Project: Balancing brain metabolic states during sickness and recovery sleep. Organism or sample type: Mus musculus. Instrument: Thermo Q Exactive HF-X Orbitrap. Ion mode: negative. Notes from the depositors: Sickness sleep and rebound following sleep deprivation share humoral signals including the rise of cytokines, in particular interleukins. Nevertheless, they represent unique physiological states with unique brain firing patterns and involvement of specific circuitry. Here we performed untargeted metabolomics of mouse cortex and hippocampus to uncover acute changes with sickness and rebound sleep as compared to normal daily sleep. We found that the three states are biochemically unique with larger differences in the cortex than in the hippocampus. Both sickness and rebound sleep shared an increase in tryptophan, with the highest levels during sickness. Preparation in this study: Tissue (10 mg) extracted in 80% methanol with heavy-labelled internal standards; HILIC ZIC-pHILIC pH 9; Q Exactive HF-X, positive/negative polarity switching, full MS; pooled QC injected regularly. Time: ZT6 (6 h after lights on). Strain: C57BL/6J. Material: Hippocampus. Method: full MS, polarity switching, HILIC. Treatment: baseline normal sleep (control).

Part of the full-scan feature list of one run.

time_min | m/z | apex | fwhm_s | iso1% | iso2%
11.64 | 87.4763 | 4.6e5 | 6 | - | -
11.64 | 490.8634 | 3.3e5 | 10 | - | -
11.65 | 121.0294 | 3.7e6 | 7 | - | -
11.65 | 174.9524 | 3.2e6 | 20 | - | -
11.67 | 96.9695 | 2.9e6 | 15 | - | -
11.67 | 174.9770 | 8.0e5 | 6 | - | -
11.69 | 101.0607 | 4.1e6 | 8 | - | -
11.69 | 93.0345 | 3.9e6 | 9 | - | -
11.71 | 174.9522 | 2.8e6 | 15 | - | -
11.71 | 462.0669 | 6.1e5 | 8 | - | -
11.71 | 368.9991 | 3.4e5 | 7 | - | -
11.73 | 230.5296 | 1.1e6 | 8 | 15 | -
11.75 | 157.1232 | 4.5e6 | 8 | - | -
11.75 | 174.9751 | 2.3e6 | 10 | - | -
11.75 | 173.0092 | 3.1e5 | 9 | - | -
11.77 | 115.0763 | 4.6e6 | 16 | - | -
11.77 | 174.9615 | 2.5e6 | 4 | - | -
11.77 | 156.9499 | 7.1e5 | 22 | - | -
11.80 | 129.0920 | 2.5e6 | 4 | - | -
11.80 | 174.9635 | 7.2e5 | 15 | - | -
11.80 | 296.8821 | 6.7e5 | 21 | 25 | 21
11.80 | 156.9298 | 6.7e5 | 6 | - | -
11.82 | 93.0345 | 4.6e6 | 11 | - | -
11.82 | 176.9606 | 4.3e6 | 12 | - | -
11.82 | 143.1076 | 3.4e6 | 8 | - | -
11.82 | 84.0090 | 2.0e6 | 83 | - | -
11.82 | 432.8661 | 1.5e6 | 17 | - | -
11.82 | 166.9936 | 1.5e6 | 61 | - | -
11.84 | 121.0294 | 4.4e6 | 15 | - | -
11.84 | 219.1753 | 3.5e6 | 45 | - | -
11.84 | 87.0451 | 3.2e6 | 19 | - | -
11.84 | 176.9357 | 2.2e6 | 47 | - | -
11.84 | 73.0294 | 1.9e6 | 4 | - | -
11.84 | 332.9101 | 1.4e6 | 94 | - | -
11.84 | 93.0012 | 1.1e6 | 105 | - | -
11.84 | 234.9358 | 6.9e5 | 168 | - | -
11.84 | 278.8716 | 3.6e5 | 17 | - | -
11.86 | 138.0195 | 4.0e6 | 30 | - | -
11.88 | 191.0197 | 2.9e6 | 21 | - | -
11.88 | 129.0920 | 2.4e6 | 12 | - | -
11.88 | 174.9757 | 2.1e6 | 7 | - | -
11.88 | 156.9622 | 6.3e5 | 8 | - | -
11.88 | 174.9466 | 4.1e5 | 7 | - | -
11.88 | 147.9375 | 3.3e5 | 19 | - | -
11.90 | 101.0607 | 4.0e6 | 7 | - | -
11.92 | 96.9695 | 2.8e6 | 7 | - | -
11.93 | 174.9373 | 2.0e6 | 9 | - | -
11.93 | 174.9743 | 1.7e6 | 8 | - | -
11.93 | 174.9993 | 3.4e5 | 12 | - | -
11.95 | 156.9611 | 4.7e5 | 6 | - | -
11.95 | 98.0246 | 3.9e5 | 168 | - | -
11.97 | 174.9696 | 6.3e5 | 20 | - | -
11.97 | 156.9299 | 6.0e5 | 9 | - | -
11.97 | 170.9970 | 3.0e5 | 148 | - | -
12.01 | 176.9606 | 3.8e6 | 27 | - | -
12.01 | 143.1076 | 3.2e6 | 9 | - | -
12.01 | 174.9529 | 2.4e6 | 24 | - | -
12.01 | 174.9384 | 2.0e6 | 8 | - | -
12.01 | 214.9366 | 1.8e6 | 30 | - | -
12.01 | 338.9886 | 1.4e6 | 8 | - | -
12.01 | 156.9426 | 8.2e5 | 24 | - | -
12.01 | 168.9908 | 6.6e5 | 8 | - | -
12.01 | 334.8894 | 6.3e5 | 37 | - | -
12.01 | 129.0192 | 5.9e5 | 12 | - | -
12.01 | 514.9528 | 4.6e5 | 8 | - | -
12.03 | 174.9522 | 2.7e6 | 43 | - | -
12.06 | 73.0294 | 2.2e6 | 4 | - | -
12.06 | 174.9752 | 2.1e6 | 15 | - | -
12.06 | 350.9088 | 5.7e5 | 18 | - | -
12.06 | 237.0074 | 3.6e5 | 8 | - | -
12.06 | 350.9734 | 3.6e5 | 15 | - | -
12.06 | 202.9430 | 3.1e5 | 24 | - | -
12.08 | 354.8792 | 4.6e5 | 56 | - | -
12.08 | 174.9146 | 3.4e5 | 15 | - | -
12.12 | 121.0294 | 4.3e6 | 22 | - | -
12.14 | 73.0295 | 1.9e6 | 4 | - | -
12.14 | 174.9428 | 4.8e5 | 19 | - | -
12.14 | 143.0713 | 3.4e5 | 72 | - | -
12.18 | 138.0196 | 3.9e6 | 13 | - | -
12.18 | 174.9371 | 1.9e6 | 9 | - | -
12.18 | 350.9333 | 5.7e5 | 119 | - | -
12.18 | 174.9695 | 4.8e5 | 9 | - | -
12.20 | 93.0345 | 4.5e6 | 22 | - | -
12.20 | 101.0607 | 4.2e6 | 17 | - | -
12.20 | 129.0920 | 2.6e6 | 11 | - | -
12.20 | 84.0090 | 1.8e6 | 15 | - | -
12.20 | 236.9124 | 1.6e6 | 10 | - | -
12.20 | 156.9297 | 5.8e5 | 12 | - | -
12.20 | 534.8705 | 4.5e5 | 127 | - | -
12.20 | 165.0192 | 4.4e5 | 85 | - | -
12.21 | 156.9425 | 5.8e5 | 21 | - | -
12.21 | 174.9980 | 3.0e5 | 19 | - | -
12.23 | 174.9379 | 1.8e6 | 8 | - | -
12.23 | 199.1702 | 1.0e6 | 663 | - | -
12.23 | 889.8041 | 4.0e5 | 86 | - | -
12.25 | 171.1391 | 2.0e6 | 110 | - | -
12.25 | 350.8673 | 3.5e5 | 18 | - | -
12.25 | 256.8714 | 3.2e5 | 36 | - | -
12.27 | 156.9499 | 6.4e5 | 50 | - | -
12.29 | 174.9389 | 1.5e6 | 9 | - | -
12.29 | 174.9697 | 5.1e5 | 36 | - | -
12.31 | 350.9103 | 6.6e5 | 21 | - | -
12.33 | 121.0294 | 4.4e6 | 9 | - | -
12.33 | 87.0451 | 3.1e6 | 4 | - | -
12.34 | 101.0607 | 4.2e6 | 11 | - | -
12.34 | 143.1076 | 3.4e6 | 26 | - | -
12.34 | 84.0090 | 2.1e6 | 31 | - | -
12.34 | 166.9936 | 1.3e6 | 6 | - | -
12.34 | 275.8819 | 6.8e5 | 36 | - | -
12.36 | 73.0294 | 2.0e6 | 11 | - | -
12.36 | 174.9756 | 1.7e6 | 11 | - | -
12.36 | 272.8875 | 3.3e5 | 19 | - | -
12.36 | 350.9738 | 3.3e5 | 53 | - | -
12.40 | 121.0294 | 4.2e6 | 4 | - | -
12.40 | 178.9152 | 9.3e5 | 17 | 19 | -
12.42 | 87.0451 | 3.2e6 | 26 | - | -
12.42 | 336.8687 | 2.8e6 | 17 | - | -
12.42 | 358.8379 | 5.0e5 | 17 | - | -
12.44 | 512.8325 | 8.6e5 | 20 | - | -
12.46 | 121.0294 | 4.4e6 | 9 | - | -
12.46 | 176.9607 | 3.1e6 | 10 | - | -
12.46 | 166.9936 | 1.3e6 | 6 | - | -
12.48 | 219.1753 | 3.5e6 | 7 | - | -
12.48 | 96.9695 | 2.3e6 | 16 | - | -
12.48 | 214.9366 | 1.6e6 | 94 | - | -
12.48 | 156.9424 | 5.3e5 | 15 | - | -
12.49 | 129.0920 | 2.7e6 | 11 | - | -
12.51 | 115.0763 | 4.5e6 | 13 | - | -
12.55 | 73.0294 | 1.9e6 | 10 | - | -
12.57 | 174.9370 | 1.2e6 | 17 | - | -
12.59 | 121.0294 | 4.2e6 | 7 | - | -
12.59 | 174.9522 | 1.8e6 | 27 | - | -
12.62 | 890.7870 | 3.6e5 | 9 | - | -
12.64 | 115.0763 | 4.3e6 | 8 | - | -
12.68 | 219.1753 | 3.1e6 | 10 | - | -
12.68 | 156.9293 | 3.8e5 | 31 | - | -
12.68 | 174.9658 | 3.6e5 | 9 | - | -
12.70 | 320.0622 | 8.4e5 | 9 | 15 | -
12.70 | 496.0264 | 6.8e5 | 9 | 12 | -
12.72 | 128.0352 | 4.4e6 | 6 | - | -
12.72 | 129.0920 | 2.4e6 | 7 | - | -
12.72 | 96.9695 | 2.0e6 | 4 | - | -
12.74 | 156.9425 | 4.5e5 | 19 | - | -
12.76 | 138.0195 | 3.6e6 | 7 | - | -
12.76 | 219.1753 | 3.2e6 | 12 | - | -
12.76 | 174.9637 | 4.7e5 | 36 | - | -
12.77 | 129.0920 | 2.4e6 | 10 | - | -
12.77 | 166.9936 | 1.3e6 | 29 | - | -
12.79 | 121.0294 | 4.1e6 | 13 | - | -
12.79 | 87.0451 | 3.2e6 | 11 | - | -
12.79 | 174.9369 | 8.8e5 | 17 | - | -
12.81 | 101.0607 | 4.1e6 | 10 | - | -
12.83 | 237.9076 | 7.8e5 | 10 | - | -
12.85 | 174.9524 | 2.0e6 | 45 | - | -
12.85 | 84.0090 | 1.7e6 | 12 | - | -
12.85 | 350.9081 | 5.3e5 | 30 | - | -
12.87 | 165.0192 | 4.1e5 | 29 | - | -
12.89 | 218.8984 | 3.5e5 | 17 | - | -
12.91 | 93.0345 | 3.9e6 | 6 | - | -
12.91 | 138.0196 | 3.9e6 | 13 | - | -
12.91 | 156.9424 | 4.9e5 | 20 | - | -
12.91 | 156.9618 | 4.5e5 | 25 | - | -
12.94 | 121.0294 | 4.4e6 | 34 | - | -
12.94 | 128.0352 | 4.2e6 | 8 | - | -
12.94 | 73.0294 | 2.0e6 | 24 | - | -
12.96 | 101.0607 | 4.4e6 | 10 | - | -
12.96 | 143.1076 | 3.2e6 | 7 | - | -
12.96 | 174.9754 | 1.3e6 | 9 | - | -
12.96 | 89.0243 | 1.2e6 | 17 | - | -
12.98 | 112.9372 | 1.1e6 | 13 | - | -
12.98 | 288.9012 | 3.1e5 | 13 | - | -
13.00 | 129.0920 | 2.6e6 | 8 | - | -
13.02 | 350.9080 | 5.0e5 | 34 | - | -
13.04 | 93.0345 | 4.3e6 | 21 | - | -
13.04 | 128.0352 | 4.1e6 | 19 | - | -
13.04 | 219.1754 | 3.1e6 | 9 | - | -
13.04 | 73.0294 | 2.0e6 | 12 | 4 | -
13.06 | 156.9425 | 4.5e5 | 26 | - | -
13.07 | 143.1076 | 3.5e6 | 11 | - | -
13.09 | 317.8739 | 1.5e6 | 10 | - | -
13.09 | 174.9434 | 3.3e5 | 20 | - | -
13.13 | 174.9765 | 7.4e5 | 7 | - | -
13.15 | 129.0920 | 2.4e6 | 9 | - | -
13.15 | 156.9304 | 4.3e5 | 27 | - | -
13.17 | 101.0607 | 4.5e6 | 24 | - | -
13.17 | 84.0090 | 1.8e6 | 31 | - | -
13.19 | 801.8222 | 3.2e5 | 58 | - | -
13.20 | 115.0763 | 4.6e6 | 15 | - | -
13.22 | 174.9621 | 1.3e6 | 26 | - | -
13.26 | 174.9527 | 1.7e6 | 35 | - | -
13.28 | 129.0920 | 2.2e6 | 4 | - | -
13.28 | 174.9747 | 1.3e6 | 10 | - | -
13.28 | 358.9065 | 7.8e5 | 136 | - | -
13.28 | 156.9619 | 3.9e5 | 9 | - | -
13.30 | 87.0451 | 3.3e6 | 29 | - | -
13.30 | 726.7949 | 2.5e6 | 129 | 11 | -
13.32 | 151.0400 | 7.9e5 | 241 | 10 | -
13.34 | 157.1233 | 4.4e6 | 20 | - | -
13.34 | 138.0196 | 3.8e6 | 10 | - | -
13.34 | 219.1754 | 3.2e6 | 39 | - | -
13.34 | 174.9752 | 1.2e6 | 15 | - | -
13.34 | 176.9358 | 9.3e5 | 103 | - | -
13.35 | 115.0763 | 4.6e6 | 8 | - | -
13.35 | 129.0920 | 2.5e6 | 9 | - | -
13.35 | 174.9527 | 1.7e6 | 28 | - | -
13.35 | 196.9385 | 1.1e6 | 111 | - | -
13.35 | 350.9093 | 5.1e5 | 43 | - | -
13.35 | 397.8401 | 3.7e5 | 10 | - | -
13.35 | 174.9693 | 3.2e5 | 20 | - | -
13.37 | 156.9423 | 4.9e5 | 30 | - | -
13.41 | 143.1076 | 3.2e6 | 7 | - | -
13.41 | 129.0920 | 2.4e6 | 8 | - | -
13.41 | 174.9379 | 1.2e6 | 15 | - | -
13.41 | 174.9775 | 4.6e5 | 4 | - | -
13.41 | 156.9302 | 3.8e5 | 15 | - | -
13.43 | 87.0451 | 3.3e6 | 8 | - | -
13.45 | 93.0345 | 4.3e6 | 15 | - | -
13.45 | 128.0352 | 4.0e6 | 17 | - | -
13.45 | 174.9522 | 1.8e6 | 26 | - | -
13.47 | 138.0196 | 3.7e6 | 8 | - | -
13.47 | 156.9614 | 3.8e5 | 11 | - | -
13.49 | 165.0407 | 4.2e5 | 66 | - | -
13.50 | 101.0607 | 4.3e6 | 11 | - | -
13.50 | 145.0982 | 5.5e5 | 11 | - | -
13.52 | 129.0920 | 2.5e6 | 11 | - | -
13.54 | 174.9754 | 1.2e6 | 11 | - | -
13.54 | 156.9624 | 3.6e5 | 12 | - | -
13.56 | 115.0763 | 4.6e6 | 4 | - | -
13.58 | 174.9636 | 4.4e5 | 21 | - | -
13.58 | 174.9429 | 4.1e5 | 12 | - | -
13.60 | 115.0399 | 1.0e6 | 179 | - | -
13.60 | 118.9420 | 9.8e5 | 3 | - | -
13.64 | 157.1233 | 4.5e6 | 19 | - | -
13.64 | 93.0345 | 4.3e6 | 13 | - | -
13.64 | 121.0294 | 4.3e6 | 9 | - | -
13.64 | 138.0195 | 3.9e6 | 7 | - | -
13.64 | 87.0451 | 3.4e6 | 24 | - | -
13.64 | 73.0294 | 2.1e6 | 18 | - | -
13.64 | 174.9378 | 1.2e6 | 19 | - | -
13.65 | 96.9695 | 2.1e6 | 11 | - | -
13.65 | 240.8959 | 1.8e6 | 4 | - | -
13.67 | 128.0352 | 3.8e6 | 8 | - | -
13.67 | 238.8821 | 3.9e5 | 12 | - | -
13.69 | 166.9936 | 1.1e6 | 19 | - | -
13.69 | 478.7908 | 7.3e5 | 9 | - | -
13.71 | 176.9607 | 2.0e6 | 7 | - | -
13.71 | 512.8325 | 5.8e5 | 15 | - | -
13.73 | 115.0763 | 4.5e6 | 8 | - | -
13.73 | 101.0607 | 4.4e6 | 15 | - | -
13.73 | 84.0090 | 1.7e6 | 15 | - | -
13.73 | 414.8556 | 1.4e6 | 12 | - | -
13.75 | 94.9903 | 3.7e6 | 9 | - | -
13.75 | 138.0195 | 3.6e6 | 16 | - | -
13.75 | 143.1076 | 3.1e6 | 6 | - | -
13.75 | 238.8974 | 5.5e5 | 12 | - | -
13.75 | 238.9204 | 4.0e5 | 12 | - | -
13.77 | 398.8242 | 3.9e6 | 10 | - | -
13.77 | 129.0920 | 2.4e6 | 6 | - | -
13.77 | 96.9695 | 1.8e6 | 10 | - | -
13.77 | 198.9085 | 9.1e5 | 8 | - | -
13.79 | 121.0294 | 4.1e6 | 12 | - | -
13.79 | 128.0352 | 3.9e6 | 11 | - | -
13.79 | 143.1076 | 3.1e6 | 13 | - | -
13.79 | 209.8932 | 3.1e5 | 9 | - | -
13.80 | 157.1233 | 4.2e6 | 8 | - | -
13.80 | 171.1390 | 1.6e6 | 11 | - | -
13.80 | 165.0192 | 4.5e5 | 36 | - | -
13.82 | 176.9607 | 2.0e6 | 7 | - | -
13.84 | 143.1076 | 3.0e6 | 9 | - | -
13.84 | 494.8221 | 2.0e6 | 9 | - | -
13.84 | 670.7869 | 1.3e6 | 9 | - | -
13.84 | 516.8038 | 3.7e5 | 11 | - | -
13.84 | 79.7154 | 3.0e5 | 10 | - | -
13.86 | 219.1753 | 2.9e6 | 12 | - | -
13.86 | 183.1125 | 9.4e5 | 4 | - | -
13.88 | 115.0763 | 4.6e6 | 8 | - | -
13.88 | 94.9903 | 3.5e6 | 12 | - | -
13.90 | 173.1044 | 1.8e6 | 3 | - | -
13.90 | 174.9749 | 1.1e6 | 18 | - | -
13.92 | 112.0515 | 1.2e6 | 7 | - | -
13.93 | 176.9606 | 2.2e6 | 9 | - | -
13.93 | 173.1044 | 2.0e6 | 4 | 7 | -
13.93 | 174.9377 | 1.2e6 | 15 | - | -
13.93 | 131.0824 | 3.1e5 | 12 | - | -
13.95 | 183.1125 | 2.0e6 | 11 | - | -
13.95 | 174.9528 | 1.4e6 | 15 | - | -
13.95 | 156.9437 | 8.7e5 | 4 | - | -
13.97 | 138.0195 | 3.8e6 | 6 | - | -
13.97 | 156.9426 | 3.4e5 | 16 | - | -
13.97 | 156.9305 | 3.1e5 | 8 | - | -
13.99 | 121.0294 | 4.1e6 | 6 | - | -
14.01 | 219.1753 | 3.0e6 | 7 | - | -
14.01 | 129.0920 | 2.4e6 | 17 | - | -
14.01 | 96.9695 | 1.7e6 | 4 | - | -
14.05 | 157.1232 | 4.1e6 | 6 | - | -
14.05 | 84.0090 | 1.9e6 | 20 | - | -
14.05 | 174.9493 | 4.5e5 | 18 | - | -
14.07 | 78.9590 | 4.6e6 | 7 | - | -
14.07 | 73.0294 | 2.0e6 | 15 | - | -
14.07 | 166.9936 | 1.1e6 | 19 | - | -
14.08 | 101.0607 | 4.4e6 | 21 | - | -
14.08 | 219.1753 | 3.0e6 | 7 | - | -
14.08 | 171.1390 | 1.7e6 | 16 | - | -
14.08 | 89.0243 | 1.6e6 | 21 | - | -
14.08 | 112.0515 | 1.2e6 | 34 | - | -
14.08 | 350.9080 | 4.5e5 | 20 | - | -
14.10 | 157.1232 | 4.6e6 | 4 | - | -
14.10 | 93.0345 | 4.4e6 | 26 | - | -
14.10 | 96.9695 | 2.0e6 | 25 | - | -
14.10 | 214.9366 | 1.3e6 | 8 | - | -
14.12 | 129.0921 | 2.2e6 | 6 | - | -
14.14 | 156.9624 | 3.5e5 | 9 | - | -
14.16 | 214.9366 | 1.3e6 | 55 | - | -
14.18 | 143.1076 | 3.1e6 | 6 | - | -
14.18 | 174.9381 | 1.1e6 | 9 | - | -
14.18 | 966.7963 | 4.0e5 | 49 | - | -
14.18 | 156.9297 | 3.8e5 | 9 | - | -
14.22 | 176.9606 | 2.2e6 | 36 | - | -
14.22 | 96.9600 | 4.0e5 | 82 | - | -
14.23 | 115.0763 | 4.3e6 | 4 | - | -
14.23 | 156.9423 | 4.8e5 | 21 | - | -
14.25 | 174.9751 | 1.1e6 | 12 | - | -
14.27 | 143.1076 | 3.2e6 | 11 | - | -
14.29 | 84.0090 | 1.7e6 | 11 | - | -
14.29 | 174.9635 | 4.7e5 | 13 | - | -
14.31 | 87.0451 | 3.3e6 | 15 | - | -
14.31 | 129.0920 | 2.6e6 | 10 | - | -
14.31 | 96.9695 | 1.9e6 | 8 | - | -
14.33 | 94.9901 | 2.7e6 | 6 | - | -
14.35 | 78.9590 | 4.6e6 | 19 | - | -
14.35 | 128.0352 | 3.6e6 | 4 | - | -
14.35 | 219.1753 | 3.1e6 | 13 | - | -
14.35 | 73.0294 | 2.0e6 | 16 | - | -
14.37 | 101.0607 | 4.2e6 | 16 | - | -
14.37 | 121.0294 | 4.1e6 | 16 | - | -
14.37 | 87.0451 | 3.3e6 | 18 | - | -
14.37 | 350.9086 | 4.3e5 | 30 | - | -
14.38 | 94.9902 | 3.4e6 | 13 | - | -
14.38 | 89.0243 | 1.0e6 | 8 | - | -
14.38 | 174.9365 | 7.0e5 | 7 | - | -
14.40 | 93.0345 | 3.8e6 | 4 | - | -
14.40 | 138.0195 | 3.7e6 | 20 | - | -
14.40 | 219.1753 | 3.0e6 | 4 | - | -
14.42 | 143.0712 | 3.6e5 | 154 | - | -
14.42 | 156.9624 | 3.3e5 | 7 | - | -
14.44 | 174.9763 | 8.5e5 | 8 | - | -
14.46 | 78.9590 | 4.4e6 | 7 | - | -
14.46 | 174.9379 | 1.1e6 | 17 | - | -
14.46 | 156.9297 | 3.7e5 | 7 | - | -
14.50 | 128.0352 | 3.4e6 | 9 | - | -
14.50 | 129.0920 | 2.4e6 | 20 | - | -
14.50 | 96.9695 | 1.9e6 | 7 | - | -
14.50 | 174.9520 | 1.5e6 | 18 | - | -
14.50 | 89.0243 | 1.2e6 | 8 | - | -
14.50 | 105.0556 | 5.8e5 | 444 | - | -
14.52 | 350.9087 | 4.6e5 | 34 | - | -
14.52 | 156.9421 | 4.3e5 | 12 | - | -
14.53 | 129.0921 | 2.3e6 | 8 | - | -
14.53 | 174.9623 | 7.1e5 | 22 | - | -
14.53 | 156.9615 | 3.5e5 | 8 | - | -
14.55 | 78.9590 | 4.2e6 | 6 | - | -
14.55 | 93.0012 | 8.7e5 | 16 | - | -
14.59 | 219.1753 | 2.7e6 | 11 | - | -
14.59 | 73.0294 | 1.9e6 | 9 | - | -
14.59 | 96.9695 | 1.9e6 | 6 | - | -
14.59 | 152.0352 | 6.0e5 | 399 | - | -
14.61 | 89.0243 | 1.1e6 | 6 | - | -
14.61 | 174.9691 | 3.1e5 | 11 | - | -
14.65 | 174.9750 | 1.1e6 | 9 | - | -
14.67 | 78.9590 | 4.2e6 | 4 | - | -
14.67 | 174.9519 | 1.4e6 | 11 | - | -
14.68 | 101.0607 | 4.2e6 | 19 | - | -
14.68 | 87.0451 | 3.4e6 | 35 | - | -
14.68 | 128.0352 | 3.4e6 | 15 | - | -
14.68 | 94.9903 | 3.3e6 | 11 | - | -
14.68 | 143.1076 | 3.1e6 | 6 | - | -
14.68 | 174.9387 | 1.0e6 | 6 | - | -
14.70 | 121.0294 | 4.3e6 | 15 | - | -
14.70 | 138.0195 | 3.8e6 | 11 | - | -
14.70 | 112.0515 | 1.1e6 | 10 | - | -
14.70 | 174.9761 | 8.8e5 | 6 | - | -
14.70 | 350.9101 | 3.6e5 | 19 | - | -
14.72 | 73.0294 | 2.0e6 | 7 | - | -
14.72 | 96.9695 | 2.0e6 | 9 | - | -
14.72 | 84.0090 | 1.9e6 | 19 | - | -
14.74 | 93.0345 | 4.1e6 | 19 | - | -
14.74 | 392.8768 | 1.6e6 | 116 | - | -
14.74 | 174.9372 | 1.1e6 | 6 | - | -
14.76 | 219.1753 | 2.9e6 | 15 | - | -
14.76 | 166.9936 | 1.3e6 | 22 | - | -
14.76 | 174.9746 | 1.1e6 | 6 | - | -
14.82 | 115.0763 | 4.6e6 | 7 | - | -
14.82 | 121.0294 | 4.4e6 | 7 | - | -
14.82 | 101.0607 | 4.2e6 | 9 | - | -
14.82 | 143.1076 | 3.0e6 | 6 | - | -
14.83 | 73.0294 | 1.9e6 | 7 | - | -
14.83 | 84.0090 | 1.7e6 | 15 | - | -
14.83 | 174.9377 | 1.1e6 | 20 | - | -
14.83 | 156.9300 | 3.4e5 | 8 | - | -
14.83 | 98.0246 | 3.2e5 | 60 | - | -
